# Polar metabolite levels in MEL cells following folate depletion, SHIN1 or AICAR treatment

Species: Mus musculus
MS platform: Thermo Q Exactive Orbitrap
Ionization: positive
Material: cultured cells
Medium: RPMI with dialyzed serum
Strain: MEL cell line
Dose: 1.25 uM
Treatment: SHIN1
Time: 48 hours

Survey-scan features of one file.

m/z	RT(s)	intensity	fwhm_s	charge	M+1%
315.154	581	3.7e5	13	-	-
215.223	581	3.4e5	7	-	-
79.043	581	3.3e5	14	-	-
169.097	581	3.3e5	21	-	-
306.075	581	3.2e5	14	-	-
210.080	581	2.7e5	9	-	-
83.061	581	2.5e5	14	-	-
275.072	581	2.1e5	10	-	-
250.094	583	1.6e6	9	1	7
136.062	584	1.6e6	9	-	-
238.045	584	1.4e6	14	-	-
441.164	584	1.1e6	6	-	-
192.025	584	7.5e5	16	-	-
129.139	584	6.7e5	11	-	-
113.071	584	6.4e5	7	-	-
198.053	584	5.0e5	9	-	-
309.129	584	4.3e5	7	-	-
295.114	584	2.9e5	11	-	-
492.123	584	2.8e5	11	1	45
337.088	584	2.3e5	9	-	-
359.148	584	2.2e5	6	-	-
760.585	584	2.1e5	25	-	-
320.061	584	1.9e5	14	-	-
380.113	584	1.9e5	7	-	-
320.109	584	1.9e5	9	-	-
339.065	585	2.6e5	14	1	10
260.027	585	1.9e5	13	-	-
171.077	586	1.3e6	18	-	-
130.045	586	9.7e5	9	-	-
425.045	586	9.5e5	17	1	15
333.061	586	8.0e5	11	-	-
317.096	586	2.6e5	8	-	-
421.111	586	2.2e5	9	-	-
322.017	587	3.2e5	9	-	-
317.083	588	1.4e6	11	1	17
136.064	588	1.2e6	9	-	-
98.984	588	5.6e5	9	-	-
211.057	588	5.4e5	16	-	-
480.114	588	4.9e5	7	1	8
152.032	588	3.8e5	11	-	-
226.038	588	2.7e5	11	-	-
339.078	588	1.8e5	14	-	-
500.149	589	2.0e5	11	1	21
131.034	591	1.5e6	14	-	-
184.140	591	1.5e6	9	-	-
353.109	591	1.3e6	13	1	14
148.012	591	1.0e6	14	-	-
369.144	591	9.8e5	9	-	-
130.046	591	9.2e5	11	-	-
184.059	591	8.7e5	14	-	-
103.058	591	8.3e5	16	-	-
85.029	591	6.1e5	14	-	-
131.047	591	5.9e5	11	-	-
375.091	591	4.5e5	8	1	5
487.073	591	3.6e5	7	1	5
297.588	591	2.9e5	11	-	-
74.097	591	2.3e5	142	-	-
428.109	591	2.2e5	13	-	-
252.083	591	2.1e5	15	-	-
222.030	593	1.5e6	16	-	-
86.096	593	6.3e5	21	-	-
279.686	593	2.4e5	7	-	-
288.047	593	2.2e5	7	-	-
389.122	594	1.2e6	8	1	5
353.097	594	2.9e5	11	1	9
395.162	595	1.3e6	13	1	21
184.141	595	1.3e6	11	-	-
263.050	595	7.8e5	18	-	-
427.120	595	5.3e5	10	-	-
284.033	595	4.0e5	18	-	-
392.082	595	2.1e5	9	1	6
318.177	595	2.0e5	9	-	-
265.080	595	2.0e5	9	-	-
184.060	597	1.2e6	11	-	-
304.060	597	6.1e5	9	1	5
345.106	597	5.6e5	11	1	29
560.079	597	2.7e5	9	-	-
203.223	597	2.4e5	16	-	-
410.093	597	1.9e5	21	-	-
340.028	600	1.5e6	24	1	13
74.024	600	8.6e5	11	-	-
358.123	600	8.0e5	8	1	5
398.083	600	6.9e5	10	1	7
336.140	600	6.4e5	10	1	5
435.101	600	4.3e5	9	1	7
244.082	600	4.0e5	11	-	-
245.234	600	2.5e5	18	-	-
330.073	600	2.0e5	14	-	-
374.096	600	1.9e5	6	-	-
289.052	600	1.8e5	7	-	-
371.119	601	2.4e5	11	1	39
346.075	602	2.2e5	10	-	-
215.223	602	2.1e5	18	-	-
129.139	604	6.2e5	21	-	-
360.150	604	4.7e5	29	1	20
147.169	604	4.2e5	50	-	-
192.068	604	3.7e5	18	-	-
269.049	604	3.4e5	18	-	-
250.051	604	3.4e5	8	-	-
219.098	604	3.3e5	16	-	-
306.082	604	3.3e5	14	1	7
204.027	604	2.4e5	9	-	-
282.118	604	2.2e5	14	-	-
375.086	604	1.8e5	8	-	-
324.093	605	5.1e5	14	1	16
270.045	607	1.2e6	21	-	-
166.066	607	1.0e6	16	-	-
167.068	607	6.2e5	21	-	-
450.119	607	6.1e5	11	1	16
339.120	607	4.8e5	14	1	7
240.108	607	4.0e5	9	-	-
271.104	607	3.1e5	11	-	-
210.035	607	3.1e5	16	-	-
166.014	607	3.1e5	11	-	-
228.090	607	2.6e5	39	-	-
284.098	607	2.2e5	6	-	-
112.112	607	1.9e5	16	-	-
441.138	607	1.9e5	8	-	-
158.165	609	1.1e6	48	-	-
175.024	609	4.3e5	44	-	-
450.020	609	3.1e5	10	1	6
417.048	609	2.8e5	10	-	-
361.103	609	2.4e5	14	-	-
381.080	609	2.4e5	18	-	-
293.098	609	2.3e5	10	1	5
178.071	609	2.1e5	25	-	-
249.108	609	2.0e5	23	-	-
188.176	609	1.9e5	39	-	-
760.585	609	1.9e5	39	-	-
244.048	609	1.8e5	21	-	-
504.135	609	1.8e5	9	-	-
361.052	610	1.0e6	9	1	11
166.064	611	1.1e6	21	-	-
250.092	611	8.3e5	13	1	2
172.072	611	4.7e5	16	-	-
166.129	611	3.6e5	14	-	-
164.128	611	3.2e5	32	-	-
200.056	611	3.2e5	21	-	-
181.083	611	3.1e5	14	-	-
245.061	611	2.9e5	11	-	-
259.093	611	2.8e5	11	-	-
348.022	611	2.1e5	13	-	-
491.033	611	2.0e5	14	1	33
574.145	611	1.9e5	14	-	-
127.062	611	1.9e5	11	-	-
310.113	612	6.4e5	14	-	-
377.159	612	3.8e5	15	1	7
205.082	613	1.2e6	16	-	-
166.079	613	8.8e5	21	-	-
773.153	613	7.5e5	11	1	30
215.016	613	2.8e5	16	-	-
166.083	613	2.2e5	11	-	-
249.064	613	2.1e5	11	-	-
166.016	613	2.0e5	14	-	-
456.202	613	1.8e5	14	1	11
315.059	615	5.9e5	11	1	4
422.036	616	8.2e5	13	1	12
508.188	616	7.1e5	16	1	17
625.116	616	7.1e5	14	1	20
405.010	616	6.9e5	13	1	10
112.051	616	3.3e5	25	-	-
348.071	616	2.2e5	28	-	-
323.109	616	2.1e5	32	-	-
199.181	616	2.0e5	468	-	-
138.055	618	1.7e6	16	1	7
630.072	618	1.2e6	16	1	19
144.066	618	6.1e5	16	-	-
168.066	618	4.2e5	16	-	-
343.124	618	2.8e5	24	1	7
259.114	618	2.5e5	7	-	-
292.103	618	2.5e5	18	1	7
324.059	619	1.1e6	11	1	12
274.092	619	3.4e5	10	-	-
615.155	620	1.2e6	14	1	29
302.087	620	8.2e5	20	1	14
336.093	620	6.3e5	21	1	11
652.054	620	3.5e5	14	-	-
224.077	620	3.1e5	16	-	-
332.157	620	3.0e5	10	-	-
171.005	620	2.6e5	9	-	-
126.055	620	2.5e5	23	-	-
205.046	620	2.4e5	14	-	-
325.113	620	2.3e5	16	-	-
82.014	620	2.0e5	55	-	-
294.082	620	1.8e5	10	-	-
365.106	623	1.5e6	12	-	-
276.119	623	1.1e6	16	1	9
201.051	623	6.1e5	16	-	-
233.066	623	5.1e5	14	-	-
231.061	623	4.4e5	12	-	-
282.035	623	2.7e5	10	-	-
215.055	623	2.6e5	9	-	-
191.067	625	1.6e6	16	1	5
307.161	625	4.8e5	13	1	13
356.130	625	2.6e5	17	-	-
144.983	625	2.4e5	76	-	-
192.087	625	2.2e5	39	-	-
164.067	625	2.1e5	60	-	-
241.031	627	1.6e6	14	-	-
213.048	627	7.4e5	14	-	-
216.051	627	4.5e5	16	-	-
251.041	627	2.7e5	8	-	-
272.088	627	2.3e5	27	1	5
176.103	627	2.3e5	92	-	-
358.075	627	2.0e5	18	-	-
442.186	627	1.8e5	10	-	-
257.234	630	7.9e5	38	1	17
235.093	630	7.3e5	18	-	-
187.072	630	4.2e5	14	-	-
292.114	630	3.7e5	12	-	-
155.045	630	3.2e5	14	-	-
271.028	630	3.1e5	10	-	-
186.040	630	3.0e5	119	-	-
411.068	630	3.0e5	14	1	25
142.050	630	2.5e5	41	-	-
186.063	630	2.5e5	16	-	-
347.168	630	2.0e5	10	-	-
868.140	630	2.0e5	14	1	37
360.114	630	2.0e5	25	1	8
127.050	630	1.9e5	87	-	-
365.069	630	1.8e5	32	-	-
234.077	632	8.2e5	46	-	-
137.046	632	4.4e5	14	-	-
206.066	632	3.3e5	16	-	-
232.141	632	3.0e5	14	-	-
349.055	633	1.2e6	12	-	-
371.037	634	2.1e5	12	-	-
260.197	639	1.1e6	13	1	11
221.077	639	7.6e5	14	-	-
265.103	639	4.5e5	83	-	-
175.119	639	3.4e5	21	-	-
204.051	639	3.0e5	23	-	-
129.066	639	2.8e5	60	-	-
113.071	639	2.6e5	23	-	-
262.104	640	1.2e6	14	1	11
104.071	641	1.6e6	115	-	-
149.056	641	1.3e6	28	-	-
190.108	641	7.2e5	220	1	10
150.998	641	5.7e5	21	-	-
222.983	641	5.0e5	18	-	-
298.080	641	4.8e5	15	-	-
226.180	641	4.7e5	218	-	-
400.146	641	4.0e5	14	1	13
185.092	641	3.7e5	23	-	-
196.082	641	3.6e5	11	-	-
174.040	641	3.5e5	67	-	-
220.082	641	2.7e5	23	-	-
172.116	641	2.4e5	213	-	-
319.161	641	2.1e5	17	-	-
210.098	641	2.0e5	150	-	-
217.082	641	1.9e5	16	-	-
292.103	642	8.9e5	22	-	-
338.077	642	5.6e5	9	1	9
266.087	642	4.1e5	31	1	5
268.104	642	3.8e5	35	1	5
187.035	643	1.3e6	18	-	-
349.075	643	5.5e5	11	1	13
177.051	643	4.7e5	11	-	-
248.088	643	4.5e5	11	-	-
236.077	643	3.5e5	21	-	-
321.093	643	3.3e5	72	-	-
169.025	643	3.0e5	21	-	-
244.045	643	2.9e5	16	-	-
264.072	643	2.9e5	29	-	-
243.027	643	2.7e5	23	-	-
143.045	643	2.3e5	14	-	-
307.078	643	2.2e5	10	-	-
395.094	643	2.0e5	10	-	-
201.040	643	2.0e5	11	-	-
362.072	643	1.9e5	19	-	-
344.119	644	6.5e5	9	1	13
294.082	646	1.2e6	11	1	11
223.075	646	7.8e5	14	-	-
357.056	646	6.2e5	10	1	8
240.143	646	2.9e5	143	-	-
260.077	646	2.2e5	40	-	-
263.088	646	2.1e5	15	-	-
283.019	646	1.9e5	21	-	-
292.067	647	3.3e5	15	-	-
192.051	648	3.3e5	53	-	-
245.077	648	3.2e5	14	-	-
254.087	648	2.8e5	21	-	-
173.056	648	2.6e5	80	-	-
176.962	648	2.2e5	21	-	-
413.104	650	1.7e6	13	1	16
418.060	650	1.1e6	11	1	14
196.046	650	8.8e5	34	-	-
378.067	650	3.1e5	13	1	6
440.097	650	2.6e5	9	1	10
434.034	650	2.3e5	10	1	8
74.060	650	2.2e5	225	-	-
322.070	651	1.9e5	10	-	-
201.001	653	9.7e5	18	-	-
133.061	653	6.9e5	21	-	-
198.098	653	5.0e5	14	-	-
244.079	653	3.4e5	11	-	-
86.060	653	3.3e5	126	-	-
298.095	653	2.8e5	7	-	-
310.113	653	2.5e5	8	-	-
210.076	653	2.5e5	11	-	-
333.086	655	1.2e6	39	-	-
345.043	655	5.3e5	9	1	12
285.072	655	4.3e5	18	-	-
273.037	655	2.9e5	17	-	-
617.949	655	2.7e5	16	-	-
348.056	655	2.3e5	30	-	-
360.056	655	2.1e5	15	-	-
259.045	655	2.0e5	15	-	-
489.086	656	4.1e5	9	1	19
274.056	657	4.3e5	15	-	-
261.072	657	4.3e5	11	-	-
330.093	658	2.0e5	11	-	-
484.131	658	1.9e5	13	-	-
230.043	659	6.2e5	14	-	-
228.051	659	4.9e5	14	-	-
380.112	659	4.4e5	11	1	17
363.104	659	1.8e5	13	-	-
319.077	660	3.4e5	16	-	-
205.082	662	1.1e6	16	1	8
309.046	662	6.8e5	11	1	11
337.088	662	6.2e5	17	1	15
276.072	662	5.6e5	34	-	-
278.087	662	5.2e5	50	-	-
289.068	662	2.8e5	14	-	-
257.112	662	2.4e5	11	-	-
455.091	662	2.2e5	11	1	9
320.098	662	2.2e5	55	-	-
332.074	662	2.1e5	10	-	-
346.125	663	3.7e5	15	-	-
324.093	664	1.1e6	22	1	12
200.056	664	9.6e5	18	-	-
207.998	664	7.1e5	14	-	-
182.045	664	6.7e5	16	-	-
439.021	664	4.7e5	11	1	22
301.067	664	3.6e5	43	-	-
371.025	664	3.4e5	9	-	-
383.014	664	3.3e5	16	-	-
282.082	664	3.1e5	15	-	-
128.034	664	3.0e5	37	-	-
342.103	664	2.7e5	13	-	-
458.023	664	2.4e5	8	1	6
248.077	664	2.2e5	53	-	-
365.083	664	2.1e5	16	-	-
538.128	664	2.0e5	11	1	14
472.074	664	1.9e5	8	-	-
145.013	664	1.8e5	16	-	-
454.999	665	8.8e5	13	1	15
288.072	666	1.3e6	15	1	11
191.019	666	8.9e5	25	-	-
88.039	666	6.7e5	14	-	-
322.077	666	5.4e5	16	1	12
693.013	666	5.4e5	11	-	-
753.972	666	4.1e5	16	-	-
358.041	666	4.0e5	15	1	16
714.982	666	3.9e5	9	-	-
200.041	666	3.9e5	25	-	-
627.950	666	3.3e5	18	-	-
165.051	666	2.9e5	21	-	-
176.056	666	2.5e5	18	-	-
359.085	667	3.8e5	9	1	5
367.036	667	2.1e5	14	1	10
428.037	668	6.5e5	19	-	-
210.061	668	6.5e5	14	-	-
547.000	668	4.9e5	15	1	23
619.948	668	4.9e5	27	-	-
226.047	668	4.0e5	18	-	-
216.018	668	4.0e5	23	-	-
759.976	668	3.0e5	18	1	30
295.051	668	2.7e5	14	1	19
147.029	668	1.8e5	25	-	-
707.001	671	3.4e5	9	-	-
589.046	671	3.1e5	16	-	-
376.051	671	3.0e5	16	-	-
567.971	671	2.1e5	16	-	-
567.063	671	2.0e5	14	-	-
291.130	673	1.5e6	11	1	9
191.067	673	1.2e6	16	-	-
351.067	673	1.1e6	17	-	-
195.977	673	7.4e5	14	-	-
348.071	673	7.2e5	18	-	-
178.951	673	4.8e5	14	-	-
319.114	673	4.3e5	10	1	13
481.124	673	4.1e5	19	1	15
620.199	673	3.2e5	27	-	-
358.098	673	3.1e5	9	-	-
708.512	673	2.8e5	16	-	-
369.100	673	2.6e5	9	-	-
363.054	673	2.4e5	15	-	-
227.053	673	2.1e5	25	-	-
237.054	673	2.0e5	9	-	-
398.033	673	1.9e5	21	-	-
203.151	675	1.7e6	21	1	8
207.062	675	1.1e6	14	-	-
333.093	675	8.4e5	13	1	13
116.034	675	3.2e5	14	-	-
619.823	675	2.9e5	32	2	64
428.107	675	2.8e5	8	-	-
160.024	675	2.6e5	14	-	-
708.368	675	2.5e5	14	-	-
305.062	676	3.3e5	14	1	7
